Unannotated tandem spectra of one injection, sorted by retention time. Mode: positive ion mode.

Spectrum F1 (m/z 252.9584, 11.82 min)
abundant: 234.9522, 216.9418, 198.9303. less abundant: 252.9609, 236.9460, 235.9522, 231.9323, 230.9321, 192.9449, 180.9183.

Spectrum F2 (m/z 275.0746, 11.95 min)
abundant: 234.9533, 216.9426. less abundant: 257.9700, 252.9635, 236.9470, 198.9323, 194.9106, 180.9486, 159.0252, 129.0985.

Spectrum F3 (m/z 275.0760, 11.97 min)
abundant: 234.9522, 216.9412. less abundant: 270.9186, 257.9637, 254.1151, 236.9503, 235.9510, 232.9273, 198.9303, 180.9488.

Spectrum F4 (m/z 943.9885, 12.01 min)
abundant: 943.9876. less abundant: 894.0870, 786.1168, 785.5651, 422.9668. low abundance: 799.1672.

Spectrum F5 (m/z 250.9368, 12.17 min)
abundant: 234.9500, 216.9411. less abundant: 235.9500, 200.9495, 198.9306, 182.0801, 172.9727, 137.0436, 136.0750, 120.0804.

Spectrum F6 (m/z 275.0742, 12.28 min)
abundant: 234.9538, 216.9420, 159.0284. less abundant: 275.0713, 269.9177, 252.9634, 235.9470, 230.9247, 198.9305, 152.9528.

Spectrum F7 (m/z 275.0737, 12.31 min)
abundant: 234.9528, 216.9407, 198.9314, 159.0280. less abundant: 252.9627, 212.9175, 200.9281, 199.9328, 158.9283, 134.9439.

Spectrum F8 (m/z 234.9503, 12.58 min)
abundant: 234.9534, 216.9415. less abundant: 232.9289, 217.9456, 213.9211, 199.9372, 198.9295, 169.9351, 168.9226, 158.9234.

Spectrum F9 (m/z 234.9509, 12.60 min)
abundant: 234.9527, 216.9419, 198.9291. less abundant: 218.9385, 200.9497, 199.9345, 180.9224, 169.9331, 168.9297, 158.9333.

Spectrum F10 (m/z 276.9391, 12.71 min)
abundant: 234.9526. less abundant: 257.9651, 253.9176, 252.9616, 236.9524, 235.9464, 216.9422, 200.9223, 198.9304. low abundance: 162.9405.

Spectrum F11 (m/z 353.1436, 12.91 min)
abundant: 188.0680. less abundant: 346.8766, 329.9947, 316.8931, 258.0065, 254.8817, 194.9106, 178.0602, 166.0884, 120.0837.

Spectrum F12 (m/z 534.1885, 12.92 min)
abundant: 387.1198, 369.1111, 222.0464, 204.0339. less abundant: 370.1111, 333.0088, 240.0565, 178.0560, 166.0897, 120.0783.

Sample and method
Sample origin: Homo sapiens
Instrument: maXis
Study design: Metabolomics of human cystic fibrosis lung tissue samples analysed by mass spectrometry.
Method: maXis instrument
Clinical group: cystic fibrosis
Material: lung tissue
Data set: CysticFibrosis LungTissue
